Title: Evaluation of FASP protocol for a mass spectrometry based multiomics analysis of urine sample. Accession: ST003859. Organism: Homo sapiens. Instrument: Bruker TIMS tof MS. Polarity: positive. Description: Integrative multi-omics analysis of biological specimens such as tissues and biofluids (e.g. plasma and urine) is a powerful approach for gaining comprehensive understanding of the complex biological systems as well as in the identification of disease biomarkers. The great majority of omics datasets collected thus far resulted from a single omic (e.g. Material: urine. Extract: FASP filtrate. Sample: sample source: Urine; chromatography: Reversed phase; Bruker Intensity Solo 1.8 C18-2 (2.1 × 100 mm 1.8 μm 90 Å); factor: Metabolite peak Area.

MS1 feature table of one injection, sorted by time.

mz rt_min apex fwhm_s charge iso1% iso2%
270.974 0.05 1.8e4 4 1 7 -
360.319 0.05 5.1e4 1 1 23 4
301.207 0.05 4.2e4 1 1 18 2
329.238 0.05 3.2e4 1 1 22 -
437.180 0.05 2.6e4 1 1 16 4
413.261 0.05 2.2e4 1 1 28 5
685.426 0.05 2.2e4 1 1 47 12
375.245 0.05 2.0e4 2 1 21 4
393.292 0.05 1.8e4 1 1 27 -
465.211 0.05 1.5e4 1 1 20 -
301.137 0.05 1.4e4 1 1 18 -
369.194 0.05 1.3e4 1 1 17 -
331.220 0.05 1.2e4 2 1 21 -
641.140 0.05 1.2e4 1 1 29 -
573.154 0.05 1.2e4 1 - - -
365.298 0.05 1.1e4 1 1 24 -
409.156 0.05 3.1e4 2 1 21 5
231.117 0.05 1.2e4 2 - - -
419.271 0.05 1.0e4 2 1 30 -
245.132 0.05 1.2e5 2 1 12 2
289.158 0.05 7.6e4 2 1 16 2
771.843 0.06 1.1e4 4 1 33 -
566.881 0.06 1.2e5 3 1 10 -
702.853 0.06 1.0e5 4 - - -
634.867 0.06 8.8e4 4 1 11 -
736.847 0.06 2.2e4 4 - - -
1008.793 0.06 1.4e4 4 - - -
805.335 0.06 1.0e4 4 1 12 -
362.921 0.06 2.2e5 3 1 7 3
1110.773 0.06 1.6e4 4 - - -
226.948 0.06 5.0e5 3 1 4 2
430.908 0.06 2.3e5 4 1 8 3
90.975 0.06 1.6e5 2 1 2 1
158.962 0.06 7.5e4 3 1 3 1
294.935 0.06 4.1e4 3 - - -
804.833 0.06 3.3e4 3 - - -
498.894 0.06 9.9e4 3 1 10 4
906.813 0.06 5.0e4 4 - - -
872.819 0.06 3.2e4 3 - - -
940.806 0.06 2.2e4 4 - - -
770.840 0.07 8.4e4 4 - - -
838.826 0.07 7.6e4 4 1 15 -
974.799 0.07 3.6e4 4 1 16 4
1042.786 0.07 2.4e4 4 - - -
703.857 0.07 1.3e4 4 - - -
1178.759 0.07 1.0e4 4 - - -
839.328 0.07 1.0e4 4 2 116 -
1076.779 0.08 1.1e4 4 - - -
127.022 0.73 2.5e4 7 1 18 16
142.999 0.73 1.8e4 6 1 6 -
129.038 0.73 1.0e4 6 - - -
84.959 0.74 7.3e4 5 1 1 1
68.981 0.74 3.0e4 6 - - -
303.023 0.74 2.2e4 6 1 30 30
71.951 0.74 2.2e4 6 - - -
242.992 0.74 1.6e4 6 - - -
241.001 0.74 1.5e4 5 1 28 -
56.964 0.74 1.5e4 7 - - -
83.033 0.74 1.4e4 5 1 13 13
86.991 0.74 1.3e4 6 1 13 20
258.969 0.75 2.2e4 5 1 17 -
256.978 0.75 2.2e4 5 1 17 -
243.016 0.75 2.1e4 5 - - -
182.960 0.75 1.3e4 5 - - -
258.994 0.75 1.3e4 6 1 28 -
442.872 0.75 1.1e4 5 1 36 39
312.916 0.75 1.0e4 5 1 27 27
214.914 0.76 6.0e4 6 - - -
198.937 0.76 5.2e4 5 1 17 17
328.893 0.76 1.7e4 6 1 20 17
344.870 0.76 1.3e4 5 1 6 -
458.849 0.76 1.3e4 5 1 22 22
418.871 0.81 1.1e4 6 1 16 19
440.863 0.82 1.8e4 5 1 13 23
288.916 0.83 4.1e4 6 1 10 13
304.890 0.84 5.2e4 5 1 8 16
320.864 0.84 3.7e4 5 1 9 20
424.888 0.84 1.7e4 5 1 18 -
90.975 0.84 1.4e4 6 - - -
456.837 0.84 1.4e4 5 1 10 20
272.940 0.84 1.3e4 6 1 15 14
336.839 0.84 1.0e4 5 - - -
242.922 0.85 5.0e4 5 1 4 8
258.896 0.85 4.7e4 5 1 4 14
226.948 0.85 2.5e4 5 - - -
274.869 0.85 2.3e4 4 - - -
122.923 0.86 2.8e4 4 - - -
38.963 0.88 5.3e4 16 - - -
248.867 0.89 1.7e4 3 - - -
264.841 0.89 1.2e4 3 - - -
232.893 0.89 1.1e4 5 - - -
189.157 0.90 1.1e4 7 - - -
112.894 0.93 7.4e4 11 - - -
114.891 0.93 3.3e4 11 - - -
80.947 0.93 1.3e4 13 - - -
96.920 0.94 1.2e4 13 - - -
219.023 1.09 1.2e4 7 1 10 9
152.020 1.13 5.6e4 6 1 6 7
162.110 1.14 1.3e4 7 1 13 -
249.104 1.15 7.9e4 6 1 9 -
265.077 1.15 6.3e4 6 1 10 8
362.161 1.16 9.8e3 5 1 18 -
136.046 1.18 4.2e4 8 1 6 -
44.049 1.18 2.0e4 6 - - -
114.064 1.19 8.7e4 7 1 5 -
227.122 1.22 3.6e4 9 1 10 -
203.147 1.27 5.7e4 8 1 10 2
138.053 1.27 1.0e4 15 1 14 -
229.126 1.28 2.6e4 6 1 11 2
335.090 1.32 1.0e4 10 1 15 -
144.100 1.34 2.4e4 10 - - -
365.100 1.34 2.1e4 12 1 15 5
274.088 1.42 1.0e4 22 1 16 -
229.115 1.45 8.8e4 12 1 14 -
70.064 1.48 2.3e4 13 - - -
259.089 1.51 2.5e4 9 1 11 -
127.048 1.52 1.2e4 9 - - -
212.100 1.53 4.7e4 10 1 11 2
242.012 1.53 1.3e4 15 1 11 -
124.085 1.55 9.8e3 10 1 8 -
203.136 1.56 5.8e4 10 - - -
160.131 1.56 1.4e4 9 - - -
231.167 1.59 1.2e4 9 1 14 -
86.095 1.67 1.4e4 11 - - -
217.151 1.73 1.6e5 10 1 14 1
84.080 1.74 2.6e4 6 1 5 -
218.130 1.75 1.6e4 8 - - -
217.126 1.78 1.3e5 9 - - -
60.080 1.79 1.8e4 9 1 5 -
156.074 1.79 1.3e4 8 - - -
269.121 1.79 9.7e4 9 1 16 2
85.027 1.79 3.5e4 9 1 5 -
204.120 1.80 1.4e5 9 1 12 -
278.119 1.80 1.5e4 9 1 15 -
145.047 1.80 9.8e3 9 1 9 -
256.100 1.87 1.1e4 13 1 14 -
245.073 1.94 4.4e4 13 - - -
267.055 1.94 3.8e4 15 - - -
344.140 1.94 1.8e4 17 - - -
191.042 1.94 1.7e4 13 1 11 3
155.043 1.94 1.5e4 14 - - -
179.042 1.94 1.5e4 13 1 10 -
142.084 1.94 1.5e4 18 - - -
209.053 1.95 6.5e4 14 1 13 -
357.045 1.99 1.1e4 15 - - -
181.069 2.11 3.1e4 13 1 10 -
199.080 2.11 1.5e4 9 1 9 -
286.136 2.12 7.9e4 3 1 15 2
261.141 2.12 1.5e4 16 - - -
247.136 2.12 1.5e4 2 - - -
351.153 2.12 1.2e4 4 1 24 -
154.095 2.12 1.2e4 3 1 14 -
70.064 2.13 3.7e4 5 1 6 -
188.100 2.13 2.3e4 5 1 10 -
96.043 2.13 2.1e4 4 1 6 -
230.122 2.13 1.9e4 4 - - -
126.064 2.13 1.8e4 3 1 6 -
84.080 2.13 1.5e4 4 1 5 -
258.105 2.13 1.0e4 4 1 10 -
229.151 2.14 7.5e5 5 1 16 2
229.579 2.14 1.4e4 4 - - -
282.116 2.15 3.1e5 4 1 15 2
150.075 2.15 9.7e4 4 1 6 2
247.126 2.15 1.3e4 3 1 17 -
190.116 2.15 1.1e4 4 1 12 -
302.083 2.17 4.1e4 4 1 17 3
220.116 2.17 2.2e4 5 1 12 -
72.080 2.17 1.8e4 7 1 5 -
126.053 2.17 1.2e4 4 - - -
215.136 2.18 1.5e4 13 1 12 -
341.042 2.21 1.7e4 7 1 12 -
337.059 2.21 1.2e4 7 1 17 -
169.033 2.22 1.6e5 9 1 6 1
361.057 2.22 2.5e4 7 1 13 -
68.996 2.22 9.9e3 13 - - -
61.039 2.23 2.7e4 11 - - -
210.058 2.24 3.2e4 9 - - -
166.070 2.24 2.1e4 6 - - -
262.125 2.26 5.4e4 7 1 14 4
137.044 2.31 2.4e4 7 1 7 -
346.119 2.32 4.5e4 7 1 15 3
215.013 2.32 3.8e4 15 1 8 -
130.048 2.32 3.5e4 11 1 7 2
360.135 2.32 1.0e4 7 1 14 6
235.116 2.37 1.9e4 10 1 12 -
220.116 2.41 1.3e4 14 1 19 -
231.142 2.44 3.4e4 13 - - -
202.116 2.60 3.7e4 51 - - -
469.099 2.62 2.6e4 18 1 22 -
218.111 2.68 1.0e4 15 - - -
262.125 2.76 1.1e4 19 - - -
204.131 2.98 1.5e4 19 - - -
182.079 3.03 3.0e4 19 1 12 -
288.115 3.13 1.2e4 24 1 14 4
240.106 3.22 2.0e4 19 1 11 -
256.089 3.34 1.1e4 20 - - -
286.052 3.38 9.9e3 23 1 18 -
276.067 3.42 9.9e3 19 1 14 -
300.151 3.43 4.0e4 9 - - -
304.062 3.43 1.6e4 22 - - -
344.054 3.43 1.3e4 23 1 17 -
322.072 3.44 2.8e4 22 1 16 -
324.067 3.50 1.3e4 27 1 18 -
358.156 3.58 2.5e4 20 1 19 -
241.151 3.69 4.7e4 101 - - -
274.099 3.69 1.3e4 46 1 13 -
218.136 3.77 3.5e4 14 1 15 2
245.157 4.15 2.3e4 20 1 13 -
276.140 4.38 9.6e4 11 1 17 -
262.034 4.38 5.8e4 34 - - -
203.079 4.39 1.6e4 19 1 17 3
216.029 4.41 2.7e4 33 1 10 7
221.089 4.41 2.0e4 14 - - -
182.078 4.41 9.8e3 33 - - -
300.103 4.49 5.9e4 7 1 16 3
260.145 4.49 5.2e4 7 1 15 -
222.076 4.53 1.6e4 6 1 13 8
268.100 4.57 5.9e4 6 1 15 2
136.060 4.57 1.8e4 6 - - -
271.089 4.60 1.2e4 6 - - -
315.173 4.62 1.4e4 5 1 12 -
262.161 4.64 1.5e5 6 1 14 2
145.047 4.67 2.8e4 9 1 8 -
286.124 4.69 2.3e5 5 1 17 2
70.064 4.69 2.4e4 6 - - -
343.059 4.69 1.8e4 8 1 15 -
321.077 4.69 1.1e4 17 1 18 -
252.106 4.70 1.0e4 5 1 15 -
153.064 4.71 4.7e4 6 1 8 -
239.097 4.71 4.2e4 6 1 12 -
217.115 4.72 2.5e4 6 1 11 -
233.110 4.72 1.1e4 7 1 14 -
307.118 4.73 1.4e4 4 1 15 7
320.166 4.75 1.6e4 5 1 15 -
230.135 4.76 1.5e4 6 1 15 -
290.131 4.77 5.5e4 8 1 13 -
254.157 4.78 1.1e5 4 1 14 1
330.055 4.78 4.6e4 5 1 13 2
257.110 4.79 1.2e5 6 1 15 2
183.049 4.79 7.7e4 5 1 8 -
269.146 4.79 1.8e4 5 1 17 -
272.120 4.79 9.9e3 9 1 16 -
508.124 4.80 1.3e4 4 1 20 6
410.161 4.80 1.2e4 5 1 22 5
326.082 4.82 1.7e5 6 1 19 3
288.140 4.82 1.4e4 5 1 13 -
215.100 4.83 3.3e4 5 1 9 -
232.126 4.83 2.6e4 5 1 11 -
375.109 4.83 1.7e4 5 1 17 -
174.146 4.84 2.8e4 6 1 10 -
84.080 4.84 1.5e4 6 1 7 -
454.176 4.86 1.5e4 4 1 21 5
314.166 4.87 7.3e4 5 1 17 4
245.146 4.87 1.7e4 12 - - -
245.092 4.88 1.1e4 5 1 14 7
173.162 4.89 1.9e4 5 1 12 -
182.065 4.90 5.3e4 5 1 8 -
122.022 4.90 1.1e4 5 1 9 -
271.088 4.91 1.2e5 5 1 16 3
139.048 4.91 6.9e4 4 1 6 1
276.140 4.94 3.8e4 5 1 19 4
124.049 4.94 2.1e4 5 1 7 -
167.054 4.95 1.6e5 5 1 8 1
333.101 4.96 1.9e4 4 1 21 -
349.095 4.96 1.7e4 3 1 14 -
384.182 4.97 1.7e4 6 1 19 -
223.102 4.97 1.4e4 5 1 10 -
183.049 4.99 1.0e5 5 1 8 1
365.090 4.99 1.0e4 5 1 16 -
247.125 5.02 8.7e4 6 1 13 3
153.039 5.02 2.0e4 5 - - -
285.079 5.02 1.7e4 4 1 15 5
118.084 5.02 1.1e4 6 1 11 -
230.099 5.03 1.1e4 6 1 12 -
194.101 5.04 6.4e4 3 1 8 -
72.080 5.04 1.3e4 6 1 6 -
326.141 5.04 8.6e4 3 1 18 4
166.070 5.06 1.1e5 4 1 7 -
298.110 5.06 7.3e4 4 1 15 3
256.114 5.06 5.3e4 5 1 17 -
217.115 5.07 1.3e4 6 1 10 -
367.145 5.08 3.0e5 6 1 23 4
167.054 5.08 6.5e4 5 1 8 -
247.104 5.08 1.6e4 5 1 17 -
687.176 5.09 1.8e4 5 1 28 8
521.129 5.09 1.7e4 5 1 26 6
498.177 5.09 1.5e4 4 1 29 5
413.118 5.10 1.4e5 4 1 20 6
197.064 5.10 1.6e4 5 1 11 -
53.038 5.10 1.2e4 7 - - -
203.079 5.10 1.0e4 5 - - -
166.084 5.11 3.8e4 6 1 11 -
120.079 5.11 3.6e4 6 1 10 -
224.063 5.12 1.9e4 5 1 12 -
241.090 5.12 1.5e4 5 1 15 -
50.014 5.12 1.0e4 7 - - -
136.060 5.12 9.9e3 6 - - -
250.090 5.13 3.5e4 5 1 17 2
338.082 5.13 2.1e4 5 1 18 -
297.104 5.14 2.8e4 5 - - -
283.100 5.15 6.4e4 5 1 14 3
152.056 5.15 1.3e4 5 1 8 -
151.059 5.16 1.0e5 5 - - -
199.105 5.16 1.8e4 6 1 13 -
295.082 5.16 1.7e4 5 1 15 7
166.070 5.17 7.1e4 5 1 8 -
565.193 5.17 1.4e4 3 1 28 6
283.161 5.18 1.4e4 5 1 16 -
269.055 5.19 1.3e4 5 1 16 -
180.009 5.19 1.1e4 4 1 10 -
288.119 5.20 1.8e4 5 1 18 -
110.033 5.20 1.2e4 6 1 8 -
167.054 5.21 6.9e4 5 1 9 1
533.232 5.22 1.2e4 4 1 30 11
181.095 5.23 1.5e4 5 1 13 -
245.092 5.23 1.2e4 6 1 14 -
316.092 5.23 1.2e4 5 1 22 8
396.144 5.24 2.0e4 5 1 19 -
165.064 5.24 1.0e4 5 - - -
340.098 5.24 1.0e4 5 - - -
211.068 5.25 6.0e4 5 1 11 4
220.115 5.25 1.4e4 5 - - -
290.156 5.26 1.5e5 5 1 18 2
372.171 5.26 1.1e5 6 1 22 4
196.142 5.26 2.6e4 5 1 15 -
297.104 5.27 2.4e4 5 - - -
303.067 5.28 2.2e4 6 1 16 -
354.125 5.28 1.7e4 5 1 20 -
174.089 5.28 1.1e4 5 - - -
325.048 5.28 1.0e4 6 - - -
127.037 5.29 1.7e4 6 1 7 -
154.059 5.32 4.5e4 5 1 8 -
286.099 5.32 2.7e4 5 1 14 3
232.151 5.34 5.9e5 6 1 14 2
85.027 5.34 5.5e4 5 1 6 -
173.078 5.34 4.3e4 5 1 9 -
60.080 5.34 2.2e4 6 1 5 -
137.058 5.36 1.3e4 5 1 11 -
353.079 5.36 1.6e4 5 1 15 -
302.155 5.37 6.7e4 6 1 17 -
340.098 5.37 5.0e4 6 1 18 3
486.249 5.37 1.2e4 4 1 34 9
297.140 5.37 1.0e4 5 1 21 -
338.082 5.38 1.3e4 5 - - -
386.187 5.39 1.1e4 5 1 17 -
251.074 5.41 1.5e4 5 1 12 -
137.044 5.41 1.5e4 4 1 9 -
154.048 5.41 1.0e4 6 - - -
418.166 5.44 1.5e4 4 1 27 -
227.099 5.45 4.8e4 6 1 12 -
279.130 5.45 4.6e4 6 1 15 -
70.064 5.46 1.4e4 6 1 7 -
180.085 5.47 2.6e5 5 1 8 1
312.126 5.47 1.7e5 5 1 19 2
248.091 5.47 5.0e4 5 1 11 7
197.064 5.47 3.6e4 6 1 10 2
231.065 5.47 3.5e4 4 1 12 5
243.179 5.48 1.3e4 4 2 29 -
220.115 5.51 3.2e4 6 1 10 3
327.064 5.51 1.1e4 6 1 18 -
384.109 5.52 1.6e5 5 1 19 4
252.069 5.52 2.0e4 5 1 11 -
328.182 5.53 9.7e4 5 1 17 3
357.099 5.53 3.9e4 5 1 18 3
302.192 5.54 1.3e4 9 1 16 -
327.150 5.55 2.1e4 4 1 17 -
256.075 5.56 1.2e4 4 1 13 -
296.131 5.57 1.8e4 4 1 16 6
185.100 5.57 1.2e4 6 1 10 -
181.069 5.58 1.7e5 5 1 8 2
170.042 5.58 2.7e4 7 1 11 -
192.024 5.59 3.2e4 6 1 9 -
138.064 5.59 1.4e4 5 1 7 -
95.011 5.59 1.2e4 8 - - -
282.112 5.60 1.5e4 6 1 15 -
271.125 5.60 1.5e4 5 - - -
264.083 5.60 1.2e4 6 - - -
148.110 5.61 3.4e4 5 1 13 -
130.048 5.61 2.4e4 6 1 7 -
253.115 5.61 2.2e4 5 1 13 -
368.224 5.61 1.0e4 4 1 24 -
213.120 5.62 2.9e4 6 1 12 -
281.109 5.63 8.3e4 6 - - -
255.130 5.63 5.3e4 6 1 14 2
175.120 5.63 4.8e4 5 1 14 -
274.115 5.63 4.8e4 5 1 16 3
237.120 5.63 4.6e4 5 1 14 -
303.091 5.63 2.9e4 6 1 15 -
219.110 5.63 1.1e4 5 - - -
276.177 5.64 3.8e4 4 1 14 -
207.107 5.68 5.5e4 6 1 12 -
247.125 5.69 9.8e4 6 1 15 2
201.120 5.69 2.7e4 6 1 13 -
185.126 5.70 5.9e4 6 1 11 -
70.064 5.70 1.9e4 6 - - -
362.151 5.70 1.0e4 7 1 17 -
86.095 5.70 1.0e4 11 - - -
125.105 5.70 1.0e4 5 - - -
126.089 5.71 3.4e4 6 1 8 -
279.682 5.71 2.6e4 5 2 37 -
